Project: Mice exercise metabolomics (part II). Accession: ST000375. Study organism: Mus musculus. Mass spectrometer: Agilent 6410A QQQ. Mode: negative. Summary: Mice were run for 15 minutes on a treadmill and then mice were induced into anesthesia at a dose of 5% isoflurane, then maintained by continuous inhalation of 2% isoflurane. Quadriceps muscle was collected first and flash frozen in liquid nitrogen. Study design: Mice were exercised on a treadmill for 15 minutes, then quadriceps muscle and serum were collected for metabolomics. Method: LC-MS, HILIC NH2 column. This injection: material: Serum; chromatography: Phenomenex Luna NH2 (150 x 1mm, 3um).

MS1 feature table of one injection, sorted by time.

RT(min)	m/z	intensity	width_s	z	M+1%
6.47	119.029	2.2e3	6	-	-
6.47	143.116	1.9e3	6	-	-
6.47	131.003	1.5e3	6	-	-
6.47	121.038	1.2e3	6	-	-
6.49	316.070	9.7e2	9	-	-
6.52	171.140	2.2e3	56	-	-
6.52	141.019	2.1e3	67	-	-
6.52	958.973	2.0e3	143	1	24
6.52	225.079	9.6e2	8	-	-
6.54	330.973	9.6e2	8	-	-
6.54	211.066	9.2e2	13	-	-
6.54	388.130	8.8e2	9	-	-
6.56	199.172	1.4e3	80	-	-
6.56	1033.988	1.1e3	181	1	25
6.56	250.042	1.1e3	4	-	-
6.56	380.981	8.5e2	7	-	-
6.56	259.921	7.8e2	14	-	-
6.57	274.054	2.3e3	57	1	21
6.57	126.905	1.6e3	10	-	-
6.57	241.217	8.4e2	8	-	-
6.57	92.930	8.3e2	25	-	-
6.57	194.988	7.9e2	30	-	-
6.57	331.920	7.2e2	47	-	-
6.57	135.970	7.1e2	7	-	-
6.59	288.066	9.2e2	8	-	-
6.61	256.239	1.8e3	36	-	-
6.61	271.088	1.4e3	14	-	-
6.61	341.034	7.4e2	40	-	-
6.62	162.843	9.8e2	20	-	-
6.62	594.965	7.9e2	43	-	-
6.64	227.202	1.6e3	28	-	-
6.64	329.095	1.3e3	28	-	-
6.64	271.156	9.0e2	17	-	-
6.64	331.100	8.9e2	12	-	-
6.64	261.133	7.9e2	9	-	-
6.66	312.910	2.1e3	34	-	-
6.66	880.022	7.8e2	38	-	-
6.67	276.052	9.4e2	4	-	-
6.67	311.915	7.5e2	15	-	-
6.71	160.843	9.0e2	23	-	-
6.71	234.007	7.3e2	9	-	-
6.72	316.065	1.1e3	31	-	-
6.76	262.064	1.1e3	32	-	-
6.76	330.980	9.7e2	9	-	-
6.76	327.023	8.5e2	5	-	-
6.77	177.046	1.2e3	10	-	-
6.77	331.106	1.0e3	29	-	-
6.79	325.026	1.6e3	29	-	-
6.81	250.047	9.3e2	26	-	-
6.81	261.137	8.2e2	7	-	-
6.82	345.091	2.0e3	28	1	16
6.82	326.033	1.0e3	24	-	-
6.84	280.985	1.3e3	105	-	-
6.84	494.972	9.2e2	21	-	-
6.86	234.927	1.0e3	16	-	-
6.87	365.032	1.3e3	18	-	-
6.89	288.911	1.7e3	29	-	-
6.89	314.908	1.3e3	35	-	-
6.89	271.157	9.7e2	28	-	-
6.89	444.977	8.5e2	39	-	-
6.91	325.022	1.9e3	37	-	-
6.91	347.092	9.6e2	30	-	-
6.91	162.840	9.6e2	13	-	-
6.91	644.961	8.9e2	97	-	-
6.91	250.980	8.7e2	31	-	-
6.92	271.089	1.3e3	15	-	-
6.92	136.938	1.0e3	63	-	-
6.92	234.005	8.1e2	18	-	-
6.92	265.149	7.1e2	38	-	-
6.94	394.977	7.6e2	14	-	-
6.96	235.182	1.1e3	14	-	-
6.96	276.053	9.6e2	17	-	-
6.97	194.908	1.6e3	55	-	-
6.97	330.974	1.3e3	9	-	-
6.97	265.153	8.0e2	19	-	-
6.99	160.844	9.6e2	45	-	-
7.01	256.236	1.6e3	22	-	-
7.01	326.029	9.4e2	15	-	-
7.01	277.054	7.1e2	32	-	-
7.02	332.920	9.0e2	10	-	-
7.02	173.959	8.6e2	60	-	-
7.04	129.094	1.6e3	18	-	-
7.06	330.978	1.2e3	20	-	-
7.06	316.068	9.4e2	33	-	-
7.09	177.044	1.6e3	20	-	-
7.09	271.088	1.4e3	58	-	-
7.09	225.084	1.0e3	15	-	-
7.09	162.841	1.0e3	24	-	-
7.11	430.976	7.2e2	15	-	-
7.12	649.076	8.5e2	38	-	-
7.12	232.999	7.5e2	13	-	-
7.16	211.067	1.1e3	33	-	-
7.16	262.063	9.4e2	7	-	-
7.19	177.040	1.1e3	8	-	-
7.21	130.994	1.6e3	86	-	-
7.22	230.988	1.5e3	213	-	-
7.22	174.955	9.7e2	10	-	-
7.22	594.964	8.4e2	130	-	-
7.24	180.992	1.2e3	54	-	-
7.24	185.156	7.7e2	7	-	-
7.24	388.820	7.4e2	52	-	-
7.26	417.075	2.1e3	208	1	32
7.26	234.005	7.5e2	19	-	-
7.27	288.909	1.4e3	14	-	-
7.27	261.135	9.5e2	15	-	-
7.27	388.134	8.7e2	47	-	-
7.29	288.071	9.2e2	33	-	-
7.29	135.973	8.1e2	6	-	-
7.29	487.295	7.6e2	10	-	-
7.31	250.044	1.0e3	68	-	-
7.32	262.064	1.1e3	22	-	-
7.32	394.977	9.4e2	41	-	-
7.34	261.130	8.9e2	7	-	-
7.34	275.108	8.3e2	44	-	-
7.34	171.103	7.3e2	20	-	-
7.37	494.972	8.3e2	64	-	-
7.39	225.080	1.1e3	39	-	-
7.39	251.038	7.7e2	9	-	-
7.39	244.989	7.4e2	23	-	-
7.41	330.974	1.0e3	6	-	-
7.41	250.985	7.4e2	18	-	-
7.42	250.040	1.1e3	19	-	-
7.42	444.975	9.2e2	24	-	-
7.42	487.300	8.6e2	86	-	-
7.46	444.983	7.6e2	15	-	-
7.47	121.032	1.1e3	59	-	-
7.47	211.067	9.8e2	14	-	-
7.47	794.951	8.3e2	173	-	-
7.49	199.175	1.2e3	7	-	-
7.49	314.906	1.0e3	9	-	-
7.49	251.040	8.7e2	6	-	-
7.49	277.054	8.3e2	31	-	-
7.49	334.153	7.8e2	19	-	-
7.51	209.938	1.0e3	6	-	-
7.51	341.037	8.5e2	22	-	-
7.52	144.069	8.0e2	27	-	-
7.54	161.845	7.6e2	33	-	-
7.54	430.976	7.3e2	25	-	-
7.56	329.098	1.3e3	18	-	-
7.56	855.980	7.8e2	23	-	-
7.57	345.092	2.0e3	49	-	-
7.57	177.043	1.4e3	35	-	-
7.57	329.093	1.3e3	18	-	-
7.59	180.993	1.2e3	15	-	-
7.59	288.073	1.1e3	16	-	-
7.59	250.987	8.8e2	12	-	-
7.61	242.179	8.0e2	10	-	-
7.62	227.203	1.6e3	156	-	-
7.62	334.147	7.3e2	23	-	-
7.64	257.928	1.2e3	11	-	-
7.64	314.909	8.9e2	8	-	-
7.67	325.024	1.9e3	18	-	-
7.67	284.269	9.8e2	47	-	-
7.67	135.971	8.9e2	10	-	-
7.71	194.908	1.3e3	27	-	-
7.71	330.975	1.2e3	61	-	-
7.72	211.066	9.3e2	13	-	-
7.72	233.926	8.8e2	22	-	-
7.72	544.966	8.2e2	152	-	-
7.76	225.082	1.1e3	49	-	-
7.76	262.060	1.1e3	12	-	-
7.76	174.958	9.7e2	26	-	-
7.77	326.032	1.3e3	11	-	-
7.77	185.156	8.1e2	9	-	-
7.79	288.909	1.9e3	6	-	-
7.79	241.219	9.6e2	62	-	-
7.84	345.093	1.8e3	12	-	-
7.84	235.183	1.1e3	50	-	-
7.84	177.045	1.0e3	10	-	-
7.84	259.924	7.7e2	26	-	-
7.86	234.925	8.4e2	29	-	-
7.87	154.951	2.2e3	8	-	-
7.87	180.992	1.3e3	66	-	-
7.87	444.978	8.3e2	43	-	-
7.89	316.065	1.2e3	28	-	-
7.89	234.007	7.8e2	44	-	-
7.92	325.025	1.5e3	5	-	-
7.94	330.084	1.1e3	66	-	-
7.94	380.977	1.0e3	115	-	-
7.94	494.970	9.2e2	101	-	-
7.94	347.091	8.4e2	52	-	-
7.94	261.133	7.3e2	7	-	-
7.96	177.041	1.1e3	10	-	-
7.96	329.097	9.3e2	8	-	-
7.97	209.070	1.3e3	59	-	-
7.97	356.996	8.6e2	132	-	-
7.99	250.983	8.3e2	24	-	-
7.99	233.928	8.2e2	23	-	-
8.02	211.067	9.7e2	15	-	-
8.02	487.294	7.9e2	54	-	-
8.04	146.027	8.2e2	8	-	-
8.06	234.922	9.3e2	10	-	-
8.09	336.899	9.8e2	148	-	-
8.11	250.040	1.2e3	19	-	-
8.11	276.054	1.1e3	46	-	-
8.11	265.151	7.9e2	26	-	-
8.12	233.000	7.2e2	12	-	-
8.12	250.983	7.2e2	4	-	-
8.16	251.037	7.4e2	9	-	-
8.17	161.845	7.4e2	11	-	-
